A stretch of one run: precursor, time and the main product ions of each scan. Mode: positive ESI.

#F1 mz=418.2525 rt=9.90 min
BEGIN PEAKS
ion 201.1136: 100
ion 101.0617: 65
ion 129.0540: 57
ion 46.0689: 48
ion 111.0401: 39
ion 401.2253: 37
ion 191.1037: 26
ion 329.1637: 17
ion 183.1037: 8
ion 55.0558: 8
ion 119.0519: 7
END PEAKS

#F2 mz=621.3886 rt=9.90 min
BEGIN PEAKS
ion 621.3879: 100
ion 119.0505: 30
ion 486.3304: 30
ion 603.4805: 9
ion 603.5418: 8
ion 603.4516: 8
ion 191.1779: 5
ion 604.4651: 4
ion 121.1036: 4
ion 119.0889: 4
ion 91.0550: 4
ion 311.1250: 3
ion 136.0808: 3
ion 145.1006: 2
ion 139.0502: 2
ion 540.4718: 2
ion 256.1286: 1
ion 149.1272: 1
ion 126.0380: 1
END PEAKS

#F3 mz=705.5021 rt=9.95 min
BEGIN PEAKS
ion 705.4963: 100
ion 669.6281: 34
ion 652.5856: 33
ion 151.0592: 30
ion 385.3389: 26
ion 687.4810: 23
ion 386.3258: 17
ion 688.5878: 15
ion 645.4861: 15
ion 388.3503: 14
ion 688.4896: 11
ion 687.5078: 11
ion 217.1683: 6
ion 403.3560: 6
ion 97.0627: 6
ion 151.0705: 5
ion 147.1193: 5
ion 131.0887: 5
ion 80.0495: 4
ion 687.6152: 4
ion 608.5014: 4
ion 437.3418: 3
END PEAKS

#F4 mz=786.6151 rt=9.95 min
BEGIN PEAKS
ion 723.5693: 100
ion 707.5840: 57
ion 705.5412: 47
ion 786.6245: 41
ion 733.5375: 40
ion 751.5653: 32
ion 705.5755: 31
ion 589.4825: 28
ion 732.6618: 21
ion 768.6308: 16
ion 751.6137: 16
ion 751.5847: 11
ion 733.5988: 11
ion 705.6713: 10
ion 255.2250: 9
ion 411.3614: 8
ion 377.3046: 8
ion 139.0692: 7
ion 295.2217: 7
ion 123.1140: 7
ion 705.6432: 5
ion 697.5696: 5
END PEAKS

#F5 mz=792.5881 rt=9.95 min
BEGIN PEAKS
ion 721.5218: 100
ion 293.2133: 64
ion 774.6141: 62
ion 757.5771: 61
ion 592.5196: 36
ion 133.0618: 34
ion 775.5696: 21
ion 443.3437: 16
END PEAKS

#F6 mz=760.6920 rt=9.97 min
BEGIN PEAKS
ion 665.5946: 100
ion 701.6150: 67
ion 384.3226: 41
ion 401.3521: 29
ion 683.6072: 18
ion 760.6880: 18
ion 665.6373: 7
ion 665.5444: 7
ion 707.5381: 5
ion 355.2923: 4
ion 683.5696: 4
ion 725.5015: 3
ion 725.5491: 3
ion 367.3006: 3
ion 742.5406: 2
ion 105.0699: 2
ion 702.6408: 2
ion 117.0724: 2
ion 684.6296: 2
ion 471.3565: 1
ion 743.5984: 1
ion 707.5713: 1
END PEAKS

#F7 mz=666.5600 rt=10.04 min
BEGIN PEAKS
ion 648.6463: 100
ion 382.3837: 24
ion 381.3860: 16
ion 384.3990: 15
ion 383.3914: 13
ion 647.6343: 11
ion 385.3275: 10
ion 648.5137: 9
ion 383.4200: 8
ion 384.3349: 6
ion 648.5477: 6
ion 356.3046: 5
ion 367.3783: 4
ion 648.4523: 4
ion 631.4946: 4
ion 100.1131: 4
ion 339.2922: 4
ion 401.3518: 3
ion 355.3068: 3
ion 83.0871: 3
ion 613.4752: 3
ion 101.1138: 3
END PEAKS

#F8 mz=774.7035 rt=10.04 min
BEGIN PEAKS
ion 703.5363: 100
ion 774.6996: 96
ion 701.6083: 93
ion 693.6212: 75
ion 665.5908: 63
ion 721.5397: 60
ion 739.4942: 44
ion 757.5933: 30
ion 384.3227: 29
ion 412.3616: 28
ion 355.2948: 26
ion 395.3592: 25
ion 739.5544: 23
ion 411.3555: 22
ion 729.6681: 21
ion 74.0993: 21
ion 292.2663: 20
ion 721.5873: 19
ion 397.3340: 15
ion 393.3210: 15
ion 683.6105: 12
ion 429.3946: 10
END PEAKS

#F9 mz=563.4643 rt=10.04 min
BEGIN PEAKS
ion 546.2562: 100
ion 276.2382: 58
ion 282.2810: 52
ion 318.2710: 35
ion 155.0802: 19
ion 545.4662: 18
ion 111.0494: 16
ion 174.0829: 15
ion 346.1639: 15
ion 67.0555: 14
ion 121.0988: 13
ion 159.1218: 10
ion 435.4067: 8
ion 173.0762: 5
ion 155.0697: 5
ion 95.0866: 4
END PEAKS

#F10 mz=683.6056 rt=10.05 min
BEGIN PEAKS
ion 665.5995: 100
ion 647.6339: 62
ion 384.3267: 42
ion 401.3519: 31
ion 683.6019: 25
ion 383.3897: 11
ion 382.3868: 11
ion 381.3818: 7
ion 645.6188: 6
ion 355.3002: 5
ion 367.2983: 5
ion 365.3595: 4
ion 645.6696: 3
ion 364.3590: 3
ion 105.0709: 3
ion 131.0857: 2
ion 341.0138: 2
ion 215.1819: 2
ion 100.1153: 2
ion 187.1530: 2
ion 117.0692: 1
ion 305.3078: 1
END PEAKS

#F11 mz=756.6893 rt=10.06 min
BEGIN PEAKS
ion 639.5797: 100
ion 756.6927: 52
ion 657.5861: 46
ion 721.5603: 35
ion 358.3102: 24
ion 375.3365: 16
ion 738.5536: 13
ion 384.3232: 12
ion 412.3659: 12
ion 100.1128: 8
ion 401.3442: 8
ion 703.5855: 7
ion 397.3532: 7
ion 409.3417: 7
ion 720.6104: 7
ion 739.5638: 7
ion 703.6095: 7
ion 693.5991: 7
ion 703.5510: 7
ion 409.2994: 6
ion 683.6232: 6
ion 411.3646: 6
END PEAKS

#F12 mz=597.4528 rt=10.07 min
BEGIN PEAKS
ion 409.3568: 100
ion 411.3808: 54
ion 409.3382: 47
ion 563.4691: 38
ion 579.5844: 34
ion 579.5011: 26
ion 579.5249: 26
ion 561.4648: 17
ion 137.1315: 17
ion 217.1850: 16
ion 121.1010: 16
ion 579.5515: 13
ion 306.2485: 12
ion 81.0718: 10
ion 561.4966: 8
ion 282.2586: 6
ion 93.0686: 3
END PEAKS

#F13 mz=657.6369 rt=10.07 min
BEGIN PEAKS
ion 639.5805: 100
ion 358.3108: 65
ion 384.3272: 39
ion 401.3533: 27
ion 375.3376: 22
ion 105.0710: 9
ion 640.5932: 7
ion 355.2993: 7
ion 131.0864: 3
ion 640.5701: 2
ion 117.0704: 2
ion 359.3111: 2
ion 367.2979: 2
ion 122.0966: 1
ion 385.3340: 1
ion 145.1008: 1
END PEAKS

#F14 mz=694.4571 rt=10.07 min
BEGIN PEAKS
ion 358.3110: 100
ion 677.4380: 52
ion 384.3214: 29
ion 547.2971: 23
ion 676.5575: 20
ion 649.6589: 16
ion 641.4963: 16
ion 659.5153: 16
ion 105.0701: 15
ion 676.6022: 15
ion 355.2981: 14
ion 621.3556: 12
ion 603.3492: 12
ion 565.3035: 11
ion 131.0877: 11
ion 639.5677: 10
ion 677.5053: 9
ion 659.5405: 9
ion 619.6072: 8
ion 479.3720: 8
ion 676.6338: 8
ion 677.4034: 8
END PEAKS

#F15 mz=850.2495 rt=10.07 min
BEGIN PEAKS
ion 355.0701: 100
ion 371.1006: 64
ion 850.2441: 52
ion 445.1181: 36
ion 429.0888: 35
ion 341.0175: 28
ion 281.0521: 27
ion 815.2142: 19
ion 267.0007: 15
ion 297.0816: 10
ion 223.0627: 9
ion 503.1073: 9
ion 415.0362: 5
ion 577.1271: 4
ion 221.0848: 4
ion 519.1292: 4
ion 73.0488: 4
ion 207.0309: 3
ion 326.9681: 3
ion 519.1470: 3
ion 147.0659: 2
ion 833.5566: 2
END PEAKS

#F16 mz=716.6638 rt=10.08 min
BEGIN PEAKS
ion 639.5846: 100
ion 679.5718: 50
ion 657.5955: 34
ion 358.3103: 29
ion 384.3278: 18
ion 401.3533: 11
ion 375.3393: 10
ion 716.6685: 9
ion 355.2982: 4
ion 658.5867: 4
ion 698.6226: 4
ion 681.6102: 4
ion 680.6089: 3
ion 667.5850: 3
ion 663.5862: 3
ion 663.5519: 3
ion 699.5825: 3
ion 699.6170: 3
ion 105.0706: 3
ion 680.5667: 3
ion 282.2762: 2
ion 681.5774: 2
END PEAKS

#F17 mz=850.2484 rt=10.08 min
BEGIN PEAKS
ion 355.0699: 100
ion 371.1018: 54
ion 341.0175: 37
ion 429.0847: 32
ion 445.1167: 31
ion 850.2440: 30
ion 281.0513: 27
ion 815.1945: 12
ion 267.0005: 11
ion 223.0651: 10
ion 415.0300: 7
ion 577.1323: 7
ion 503.1104: 7
ion 358.3102: 7
ion 519.1299: 5
ion 815.2284: 5
ion 73.0475: 4
ion 207.0340: 4
ion 297.0833: 4
ion 503.0927: 3
ion 221.0840: 3
ion 147.0643: 3
END PEAKS

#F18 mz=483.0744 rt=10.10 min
BEGIN PEAKS
ion 465.4607: 100
ion 447.4248: 74
ion 447.4636: 74
ion 429.4501: 72
ion 207.1715: 67
ion 111.1164: 49
ion 81.0771: 42
ion 95.0835: 34
END PEAKS

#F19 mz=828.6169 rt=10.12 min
BEGIN PEAKS
ion 828.6192: 100
ion 461.3245: 55
ion 743.5487: 23
ion 705.5731: 22
ion 761.5461: 16
ion 705.6003: 14
ion 725.5436: 6
ion 425.3104: 6
ion 443.3254: 5
ion 761.5132: 5
ion 125.0984: 4
ion 479.3522: 4
ion 407.3145: 3
ion 793.5945: 3
ion 443.3134: 3
ion 265.1797: 2
ion 810.6735: 2
ion 462.3341: 2
ion 319.2255: 2
ion 702.6208: 2
ion 247.1667: 2
ion 491.3323: 2
END PEAKS

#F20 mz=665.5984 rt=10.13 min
BEGIN PEAKS
ion 647.6405: 100
ion 384.3260: 23
ion 383.4005: 18
ion 381.3848: 17
ion 401.3528: 14
ion 647.6817: 9
ion 364.3514: 8
ion 597.4111: 7
ion 382.3861: 5
ion 366.3687: 4
ion 100.1138: 4
ion 619.3832: 3
ion 131.0851: 3
ion 145.1026: 2
ion 597.4427: 2
ion 645.6178: 2
ion 597.3906: 1
ion 80.0538: 1
ion 105.0674: 1
ion 367.2803: 1
END PEAKS

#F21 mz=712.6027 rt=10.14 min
BEGIN PEAKS
ion 694.5844: 100
ion 712.6048: 65
ion 676.5685: 46
ion 694.5311: 18
ion 658.5693: 18
ion 695.5269: 16
ion 677.5341: 16
ion 423.3543: 14
ion 681.6525: 13
ion 677.6242: 10
ion 676.6142: 10
ion 411.3609: 10
ion 401.3418: 10
ion 676.6486: 8
ion 659.4432: 8
ion 597.4344: 7
ion 255.2035: 6
ion 391.3218: 6
ion 339.2880: 6
ion 189.1579: 6
ion 694.6339: 5
ion 677.5617: 5
END PEAKS

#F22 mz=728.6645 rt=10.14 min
BEGIN PEAKS
ion 665.5945: 100
ion 683.6115: 38
ion 384.3240: 34
ion 401.3534: 33
ion 647.6509: 9
ion 693.5508: 8
ion 728.6652: 8
ion 710.5784: 7
ion 665.6381: 5
ion 683.6594: 5
ion 693.6380: 3
ion 131.0858: 3
ion 251.1739: 2
ion 105.0708: 2
ion 117.0694: 2
ion 710.6349: 2
ion 674.6036: 2
ion 145.1076: 1
ion 675.5466: 1
ion 675.5733: 1
ion 666.5886: 1
ion 300.2300: 1
END PEAKS

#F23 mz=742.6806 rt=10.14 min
BEGIN PEAKS
ion 665.5933: 100
ion 384.3262: 35
ion 401.3462: 30
ion 742.6905: 20
ion 683.6055: 18
ion 724.6289: 9
ion 707.5565: 6
ion 683.5725: 5
ion 666.5927: 5
ion 689.5656: 4
ion 215.1830: 4
ion 663.4966: 4
ion 683.6340: 3
ion 647.6599: 3
ion 647.6350: 3
ion 689.5058: 3
ion 683.6545: 3
ion 647.6171: 2
ion 580.4913: 2
ion 355.3011: 2
ion 684.5984: 2
ion 105.0739: 2
END PEAKS

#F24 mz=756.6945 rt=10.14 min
BEGIN PEAKS
ion 639.5773: 100
ion 756.7000: 51
ion 683.6570: 46
ion 657.5983: 40
ion 397.3704: 39
ion 409.3295: 31
ion 74.0982: 25
ion 384.3149: 23
ion 358.3136: 22
ion 742.5629: 21
ion 384.3373: 19
ion 742.6149: 16
ion 721.5392: 16
ion 295.2363: 13
ion 411.3738: 12
ion 386.3392: 11
ion 738.5731: 11
ion 721.5582: 10
ion 133.1004: 9
ion 401.3616: 8
ion 703.5440: 5
ion 665.5544: 5
END PEAKS

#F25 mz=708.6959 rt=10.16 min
BEGIN PEAKS
ion 645.6243: 100
ion 663.6337: 53
ion 381.3805: 31
ion 364.3530: 10
ion 655.5908: 8
ion 646.6064: 6
ion 478.4077: 5
ion 627.6297: 5
ion 231.1622: 5
ion 100.1127: 4
ion 690.6212: 3
ion 450.4098: 3
ion 691.5526: 3
ion 691.6195: 3
ion 690.5252: 3
ion 663.4735: 3
ion 637.5552: 3
ion 627.5943: 3
ion 398.3443: 2
ion 673.6609: 2
ion 673.6206: 2
ion 643.5805: 2
END PEAKS

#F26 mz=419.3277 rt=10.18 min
BEGIN PEAKS
ion 419.3330: 100
ion 153.0547: 12
ion 149.0275: 9
ion 402.2323: 5
ion 318.2797: 4
ion 71.0888: 4
ion 153.0884: 4
ion 111.0486: 3
ion 46.0683: 2
ion 192.1165: 2
ion 153.0692: 2
ion 129.0584: 2
ion 47.0719: 2
ion 85.0999: 1
END PEAKS

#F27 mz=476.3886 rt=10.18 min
BEGIN PEAKS
ion 80.0502: 100
ion 397.3427: 32
ion 121.0652: 22
ion 161.0924: 5
ion 147.0811: 4
ion 135.0818: 3
ion 133.0644: 3
ion 69.0724: 3
ion 403.2300: 2
ion 95.0838: 2
ion 313.2724: 2
ion 109.1010: 2
ion 275.2597: 2
ion 149.1281: 2
ion 97.1006: 2
ion 107.0889: 2
ion 91.0546: 2
ion 89.0610: 2
ion 85.1024: 2
ion 77.0438: 1
ion 57.0750: 1
ion 217.1570: 1
END PEAKS

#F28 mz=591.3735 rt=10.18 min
BEGIN PEAKS
ion 195.0359: 100
ion 116.9689: 16
ion 573.4783: 6
ion 574.3181: 6
ion 574.2883: 5
ion 134.9771: 4
ion 261.2227: 4
ion 149.1376: 4
ion 173.0795: 3
ion 374.1850: 3
ion 313.2737: 3
ion 152.9818: 3
ion 201.1143: 2
ion 155.0669: 2
ion 310.3108: 2
ion 80.0525: 1
ion 149.1310: 1
ion 121.0622: 1
END PEAKS

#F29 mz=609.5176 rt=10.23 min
BEGIN PEAKS
ion 165.0902: 100
ion 355.0706: 36
ion 574.4341: 34
ion 591.5099: 26
ion 592.4602: 26
ion 427.3519: 20
ion 266.9998: 19
ion 181.1219: 15
ion 385.2330: 12
ion 429.3614: 11
ion 429.3810: 11
ion 217.1241: 11
ion 334.2383: 11
ion 591.4821: 10
ion 175.0737: 10
ion 361.2739: 9
ion 203.1039: 9
ion 281.0525: 9
ion 555.4800: 9
ion 163.1105: 9
ion 573.4782: 8
ion 592.4297: 6
END PEAKS

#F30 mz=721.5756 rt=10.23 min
BEGIN PEAKS
ion 668.6065: 100
ion 721.5840: 88
ion 704.6140: 55
ion 386.3382: 23
ion 686.6211: 19
ion 411.3648: 18
ion 667.5988: 13
ion 385.3296: 12
ion 330.1651: 12
ion 703.5506: 12
ion 404.3748: 9
ion 384.3319: 9
ion 649.4651: 7
ion 403.3551: 7
ion 401.3419: 7
ion 666.6079: 6
ion 608.4888: 5
ion 402.3466: 5
ion 402.3652: 5
ion 435.3594: 5
ion 403.3747: 4
ion 86.0942: 4
END PEAKS

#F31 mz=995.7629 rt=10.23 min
BEGIN PEAKS
ion 599.4237: 100
ion 978.6919: 5
ion 425.3168: 5
ion 599.5267: 3
ion 245.2029: 3
ion 220.1740: 2
END PEAKS

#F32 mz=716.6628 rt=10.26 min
BEGIN PEAKS
ion 639.5793: 100
ion 716.6611: 79
ion 653.5991: 77
ion 681.5965: 69
ion 401.3528: 41
ion 699.6091: 36
ion 657.5856: 33
ion 358.3019: 28
ion 372.3224: 27
ion 401.3716: 25
ion 698.6060: 20
ion 389.3557: 20
ion 384.3262: 17
ion 663.5936: 16
ion 663.5641: 14
ion 698.6243: 10
ion 680.6277: 10
ion 384.3426: 10
ion 671.6251: 10
ion 667.5983: 10
ion 663.6144: 10
ion 653.6462: 10
END PEAKS

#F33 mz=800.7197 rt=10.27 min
BEGIN PEAKS
ion 665.5981: 100
ion 701.6261: 79
ion 800.7211: 37
ion 384.3389: 29
ion 384.3227: 28
ion 683.6326: 27
ion 683.6166: 20
ion 765.5514: 19
ion 393.2751: 8
ion 721.6102: 7
ion 401.3529: 7
ion 515.4086: 6
ion 100.1133: 6
ion 477.3945: 6
ion 721.5894: 6
ion 80.0519: 5
ion 401.3721: 3
ion 255.2097: 2
ion 95.0853: 1
END PEAKS

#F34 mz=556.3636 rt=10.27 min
BEGIN PEAKS
ion 423.3630: 100
ion 441.3767: 32
ion 405.3566: 27
ion 337.2872: 18
ion 201.1670: 9
ion 271.1972: 9
ion 109.1017: 9
ion 205.1929: 9
ion 476.4089: 8
ion 205.1644: 7
ion 199.1554: 7
ion 81.0720: 6
ion 476.3885: 6
ion 137.1362: 6
ion 539.5189: 6
ion 538.5089: 6
ion 337.3059: 6
ion 503.4952: 6
ion 95.0878: 5
ion 191.1787: 5
ion 185.1332: 5
ion 243.1738: 5
END PEAKS

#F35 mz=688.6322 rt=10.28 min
BEGIN PEAKS
ion 653.6002: 100
ion 372.3271: 42
ion 688.6396: 33
ion 384.3287: 28
ion 671.6114: 27
ion 401.3602: 23
ion 389.3506: 18
ion 670.6123: 17
ion 358.3031: 11
ion 526.5008: 10
ion 387.3502: 10
ion 671.6562: 8
ion 508.4929: 8
ion 409.3487: 7
ion 671.5773: 7
ion 105.0710: 6
ion 388.3412: 5
ion 670.4780: 5
ion 652.5795: 5
ion 508.4682: 4
ion 386.3467: 4
ion 355.3058: 4
END PEAKS

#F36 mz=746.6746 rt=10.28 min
BEGIN PEAKS
ion 665.5975: 100
ion 701.6190: 55
ion 384.3265: 34
ion 401.3505: 28
ion 683.6109: 20
ion 746.6767: 4
ion 355.2972: 3
ion 693.6241: 3
ion 666.5793: 2
ion 702.6200: 2
ion 381.3517: 2
ion 711.6075: 2
ion 400.3201: 2
ion 105.0696: 2
ion 117.0697: 2
ion 386.3550: 2
ion 367.3113: 2
ion 402.3589: 1
ion 666.6312: 1
ion 367.3008: 1
ion 729.6420: 1
ion 728.5341: 1
END PEAKS

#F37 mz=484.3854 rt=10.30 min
BEGIN PEAKS
ion 467.3625: 100
ion 89.0595: 59
ion 45.0408: 21
ion 263.2436: 18
ion 467.3468: 16
ion 91.0556: 7
ion 269.2449: 6
ion 101.0587: 4
END PEAKS

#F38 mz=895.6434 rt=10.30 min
BEGIN PEAKS
ion 701.6191: 100
ion 195.0356: 93
ion 683.5941: 81
ion 665.6169: 31
ion 665.5801: 24
ion 387.2826: 17
ion 553.4835: 12
ion 701.5768: 9
ion 196.0441: 5
ion 133.0995: 4
ion 95.0860: 3
END PEAKS

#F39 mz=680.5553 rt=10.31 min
BEGIN PEAKS
ion 663.4483: 100
ion 381.3782: 76
ion 645.6294: 57
ion 607.3822: 45
ion 644.6346: 44
ion 662.5968: 42
ion 551.3216: 38
ion 644.6065: 36
ion 296.3368: 33
ion 617.4908: 27
ion 645.4884: 16
ion 645.6050: 16
ion 607.4083: 16
ion 495.2426: 14
ion 121.1034: 14
ion 464.3544: 14
ion 93.0716: 12
ion 353.2675: 12
ion 105.0710: 11
ion 97.0654: 8
ion 361.2699: 8
ion 361.2914: 8
END PEAKS

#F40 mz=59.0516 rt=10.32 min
BEGIN PEAKS
ion 43.0205: 100
ion 42.0142: 18
ion 42.8915: 7
ion 44.0261: 6
END PEAKS

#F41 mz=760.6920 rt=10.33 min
BEGIN PEAKS
ion 665.5955: 100
ion 701.6157: 56
ion 384.3280: 34
ion 401.3519: 31
ion 683.6000: 29
ion 386.3406: 12
ion 355.3051: 4
ion 665.5441: 3
ion 131.0882: 2
ion 685.6244: 2
ion 666.5947: 2
ion 187.1421: 1
ion 412.3726: 1
ion 685.6498: 1
ion 105.0695: 1
ion 236.1473: 1
ion 120.0797: 1
END PEAKS

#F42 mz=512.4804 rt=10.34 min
BEGIN PEAKS
ion 102.1285: 100
ion 283.2573: 31
ion 256.2611: 30
ion 121.0677: 28
ion 411.3739: 27
ion 264.2698: 17
ion 57.0742: 17
ion 247.2051: 17
ion 411.3571: 16
ion 80.0543: 9
ion 95.0847: 8
ion 183.1762: 7
ion 123.1190: 6
ion 109.1035: 6
ion 89.0622: 5
ion 137.1306: 3
ion 81.0704: 2
END PEAKS

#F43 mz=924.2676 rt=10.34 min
BEGIN PEAKS
ion 355.0707: 100
ion 924.2670: 88
ion 371.1007: 72
ion 429.0915: 68
ion 445.1232: 46
ion 341.0201: 37
ion 889.2385: 30
ion 281.0491: 27
ion 267.0031: 12
ion 223.0652: 9
ion 519.1493: 8
ion 121.0647: 7
ion 297.0821: 5
ion 221.0890: 5
ion 503.1017: 5
ion 73.0483: 4
ion 821.7051: 4
ion 149.0466: 4
ion 411.3632: 3
ion 207.0343: 3
ion 411.3407: 3
ion 411.3840: 3
END PEAKS

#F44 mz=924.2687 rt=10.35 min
BEGIN PEAKS
ion 355.0699: 100
ion 924.2632: 94
ion 371.1006: 72
ion 429.0900: 68
ion 341.0175: 35
ion 445.1195: 32
ion 281.0518: 28
ion 889.2182: 27
ion 266.9986: 12
ion 411.3608: 11
ion 297.0810: 9
ion 889.2605: 9
ion 415.0343: 7
ion 519.1376: 7
ion 121.0656: 7
ion 223.0672: 6
ion 221.0819: 6
ion 503.0929: 5
ion 207.0321: 4
ion 593.1538: 3
ion 577.1301: 3
ion 295.1029: 3
END PEAKS

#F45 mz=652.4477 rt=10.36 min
BEGIN PEAKS
ion 607.3875: 100
ion 495.2663: 84
ion 551.3237: 52
ion 617.5039: 44
ion 439.2077: 35
ion 652.4439: 29
ion 617.5245: 27
ion 339.2880: 21
ion 631.5161: 11
ion 617.5646: 10
ion 634.5804: 8
ion 634.5662: 6
ion 279.2378: 6
ion 634.6605: 5
ion 607.4635: 5
ion 599.5247: 5
ion 81.0735: 3
ion 123.1208: 3
ion 631.4710: 2
ion 353.2794: 2
ion 93.0713: 2
ion 57.0744: 1
END PEAKS

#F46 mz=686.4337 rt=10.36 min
BEGIN PEAKS
ion 668.6177: 100
ion 386.3431: 30
ion 80.0507: 27
ion 387.3473: 25
ion 384.3246: 15
ion 607.3801: 14
ion 401.3525: 12
ion 607.4124: 12
ion 385.3317: 10
ion 669.6306: 10
ion 495.2706: 9
ion 402.3529: 9
ion 403.3680: 9
ion 668.5662: 8
ion 551.3076: 7
ion 667.6308: 5
ion 105.0719: 5
ion 404.3813: 3
ion 669.5984: 3
ion 651.5432: 3
ion 551.3300: 3
ion 149.1333: 2
END PEAKS

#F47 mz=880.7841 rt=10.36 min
BEGIN PEAKS
ion 411.3578: 100
ion 470.4323: 31
ion 411.3841: 20
ion 386.3447: 18
ion 121.0664: 12
ion 470.3375: 11
ion 668.6019: 10
ion 603.5205: 10
ion 105.0720: 8
ion 387.3379: 8
ion 686.6414: 8
ion 179.1807: 7
ion 863.6712: 6
ion 863.7148: 3
ion 470.4585: 2
ion 469.3379: 2
END PEAKS

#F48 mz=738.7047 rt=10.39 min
BEGIN PEAKS
ion 703.6638: 100
ion 738.7029: 69
ion 703.6953: 31
ion 552.4965: 19
ion 677.6821: 18
ion 720.6809: 13
ion 721.6990: 12
ion 280.2674: 11
ion 721.5817: 11
ion 703.5242: 10
ion 685.6765: 10
ion 703.7171: 8
ion 685.6510: 8
ion 262.2504: 7
ion 570.5134: 7
ion 659.7105: 6
ion 423.3102: 6
ion 534.4901: 5
ion 660.6505: 5
ion 467.3227: 4
ion 677.7062: 4
ion 552.5295: 4
END PEAKS

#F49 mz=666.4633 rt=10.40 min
BEGIN PEAKS
ion 648.6407: 100
ion 666.4711: 29
ion 383.4041: 12
ion 551.3363: 10
ion 382.3846: 10
ion 495.2707: 10
ion 385.3252: 9
ion 381.3877: 9
ion 384.4050: 9
ion 607.3855: 8
ion 384.3268: 7
ion 411.3594: 5
ion 100.1118: 5
ion 437.3708: 5
ion 449.3294: 4
ion 439.2066: 3
ion 402.3490: 3
ion 607.4083: 3
ion 365.3633: 3
ion 451.3419: 3
ion 367.3763: 3
ion 401.3510: 2
END PEAKS

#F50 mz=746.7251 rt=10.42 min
BEGIN PEAKS
ion 665.5962: 100
ion 701.6164: 45
ion 384.3268: 37
ion 669.6172: 34
ion 401.3525: 33
ion 683.6048: 14
ion 687.6434: 9
ion 355.3028: 7
ion 402.3567: 7
ion 668.6239: 6
ion 386.3344: 5
ion 404.3743: 5
ion 729.6274: 5
ion 388.3480: 4
ion 683.5809: 4
ion 403.3623: 4
ion 387.3470: 4
ion 683.6339: 4
ion 639.5754: 2
ion 666.5862: 2
ion 367.3098: 2
ion 670.6122: 2
END PEAKS

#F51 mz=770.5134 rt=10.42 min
BEGIN PEAKS
ion 770.5074: 100
ion 384.3230: 38
ion 752.5561: 26
ion 665.6142: 19
ion 387.3427: 19
ion 572.4793: 14
ion 693.6396: 12
ion 355.2929: 11
ion 387.3281: 9
ion 86.0968: 8
ion 336.2690: 8
ion 753.6151: 8
ion 105.0694: 5
ion 693.6098: 4
ion 590.4946: 4
END PEAKS

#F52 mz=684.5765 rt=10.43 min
BEGIN PEAKS
ion 667.6101: 100
ion 386.3420: 37
ion 384.3258: 25
ion 666.5953: 21
ion 401.3507: 16
ion 403.3679: 15
ion 648.6472: 4
ion 105.0702: 4
ion 648.6129: 3
ion 402.3539: 3
ion 649.6050: 3
ion 385.3203: 2
ion 355.2911: 2
ion 385.3356: 2
ion 367.3002: 2
ion 649.5222: 1
ion 131.0857: 1
ion 265.2455: 1
ion 401.3201: 1
ion 355.3050: 1
ion 630.5798: 1
ion 341.0248: 1
END PEAKS

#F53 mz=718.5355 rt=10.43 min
BEGIN PEAKS
ion 665.5948: 100
ion 701.6205: 44
ion 384.3279: 42
ion 401.3518: 39
ion 683.6097: 20
ion 355.3002: 5
ion 718.5392: 4
ion 184.0743: 4
ion 105.0707: 2
ion 367.3006: 2
ion 131.0856: 2
ion 117.0710: 2
ion 665.5325: 1
ion 145.1051: 1
ion 669.6246: 1
ion 684.6133: 1
END PEAKS

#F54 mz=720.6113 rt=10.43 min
BEGIN PEAKS
ion 667.6050: 100
ion 720.6025: 66
ion 703.6205: 40
ion 384.3268: 22
ion 685.5989: 19
ion 402.3492: 18
ion 386.3343: 14
ion 385.3278: 13
ion 403.3572: 10
ion 355.3013: 8
ion 665.6111: 7
ion 401.3479: 7
ion 540.4861: 6
ion 685.6405: 6
ion 666.5931: 3
ion 105.0716: 3
ion 356.3046: 3
ion 403.3792: 3
ion 131.0836: 3
ion 703.5424: 3
ion 665.5777: 2
ion 463.3763: 2
END PEAKS

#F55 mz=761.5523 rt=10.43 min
BEGIN PEAKS
ion 666.5930: 100
ion 702.6159: 73
ion 684.6135: 36
ion 401.3517: 28
ion 668.6165: 27
ion 385.3233: 23
ion 402.3531: 20
ion 665.5934: 14
ion 384.3214: 14
ion 720.6109: 11
ion 666.6254: 11
ion 396.3700: 10
ion 386.3350: 10
ion 686.6229: 9
ion 395.3668: 8
ion 745.3698: 7
ion 600.5176: 5
ion 357.0605: 4
ion 355.2925: 4
ion 726.5688: 4
ion 666.6516: 3
ion 356.0750: 2
END PEAKS

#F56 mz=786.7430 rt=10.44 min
BEGIN PEAKS
ion 386.3392: 100
ion 102.1277: 67
ion 667.6044: 43
ion 669.6200: 42
ion 384.3229: 34
ion 687.6257: 28
ion 668.6085: 24
ion 403.3653: 15
ion 401.3600: 9
ion 387.3365: 8
ion 355.2984: 8
ion 685.6184: 7
ion 686.6044: 5
ion 105.0723: 5
ion 411.3680: 4
ion 668.6421: 3
ion 102.0928: 3
ion 669.5884: 3
ion 85.1032: 2
ion 667.6581: 2
ion 145.0972: 2
ion 402.3624: 1
END PEAKS

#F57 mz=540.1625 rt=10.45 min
BEGIN PEAKS
ion 283.0482: 100
ion 285.0479: 57
ion 281.0520: 49
ion 507.0983: 46
ion 419.0317: 32
ion 147.0663: 32
ion 284.0511: 31
ion 540.1600: 27
ion 326.9676: 19
ion 282.0529: 19
ion 149.0640: 19
ion 265.0214: 17
ion 523.1351: 17
ion 73.0492: 13
ion 207.0322: 12
ion 223.0790: 11
ion 345.0105: 11
ion 328.9632: 11
ion 330.9569: 10
ion 417.0255: 9
ion 221.0846: 9
ion 148.0688: 8
END PEAKS

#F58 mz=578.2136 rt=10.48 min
BEGIN PEAKS
ion 60.0833: 100
ion 560.4610: 48
ion 542.4551: 47
ion 560.4801: 36
ion 560.4316: 24
ion 83.0826: 9
ion 288.2320: 9
END PEAKS

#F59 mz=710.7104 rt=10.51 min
BEGIN PEAKS
ion 647.6409: 100
ion 665.6508: 57
ion 383.3968: 15
ion 381.3834: 11
ion 100.1124: 4
ion 366.3717: 3
ion 364.3552: 3
ion 648.6469: 2
END PEAKS

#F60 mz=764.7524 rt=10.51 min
BEGIN PEAKS
ion 647.6436: 100
ion 665.6547: 91
ion 748.5275: 52
ion 665.6220: 26
ion 383.3972: 17
ion 647.6024: 11
ion 381.3760: 8
ion 366.3832: 7
ion 729.5756: 6
ion 748.5921: 5
ion 364.3469: 3
ion 155.1057: 2
ion 147.1178: 2
ion 177.1573: 1
ion 100.1135: 1
END PEAKS

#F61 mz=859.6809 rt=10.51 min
BEGIN PEAKS
ion 647.6396: 100
ion 665.6508: 79
ion 859.6797: 29
ion 195.0359: 25
ion 383.3951: 12
ion 842.6249: 4
ion 642.4401: 3
ion 383.4199: 2
ion 381.3806: 2
ion 364.3502: 2
ion 116.9681: 2
ion 134.9824: 2
ion 100.1126: 2
ion 723.6021: 2
ion 666.6456: 2
ion 366.3643: 2
ion 697.6104: 1
ion 648.6135: 1
ion 366.3812: 1
ion 456.3268: 1
ion 428.2973: 1
ion 427.3304: 1
END PEAKS

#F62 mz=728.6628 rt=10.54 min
BEGIN PEAKS
ion 710.5530: 100
ion 665.6097: 94
ion 401.3603: 62
ion 693.6133: 56
ion 693.6349: 56
ion 548.4918: 54
ion 683.6557: 53
ion 384.3224: 49
ion 710.6326: 49
ion 511.4774: 46
ion 728.6545: 44
ion 530.4985: 36
ion 529.4659: 36
ion 277.2725: 34
ion 412.3458: 31
ion 669.6511: 30
ion 711.6447: 26
ion 386.3408: 23
ion 683.6358: 23
ion 276.2705: 21
ion 484.4625: 17
ion 427.3789: 16
END PEAKS

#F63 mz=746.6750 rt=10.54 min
BEGIN PEAKS
ion 665.5970: 100
ion 701.6196: 61
ion 384.3270: 39
ion 401.3503: 39
ion 669.6232: 20
ion 683.6068: 16
ion 746.6853: 11
ion 687.6304: 8
ion 385.3294: 4
ion 388.3484: 4
ion 355.2949: 4
ion 668.6117: 3
ion 386.3304: 3
ion 549.4642: 3
ion 105.0702: 3
ion 693.6296: 2
ion 412.3587: 2
ion 381.3571: 2
ion 702.5751: 2
ion 693.5936: 2
ion 404.3811: 2
ion 666.6014: 2
END PEAKS

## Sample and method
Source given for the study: unidentified soil organisms
Acquired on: TripleTOF 5600
Study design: Untargeted metabolomics of soil samples was used to study how soil metabolites change under different nitrogen deposition conditions.
Material: soil
Method: positive mode, TripleTOF 5600
Data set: Nitrogen deposition soil samples
Keywords: untargeted soil metabolomics
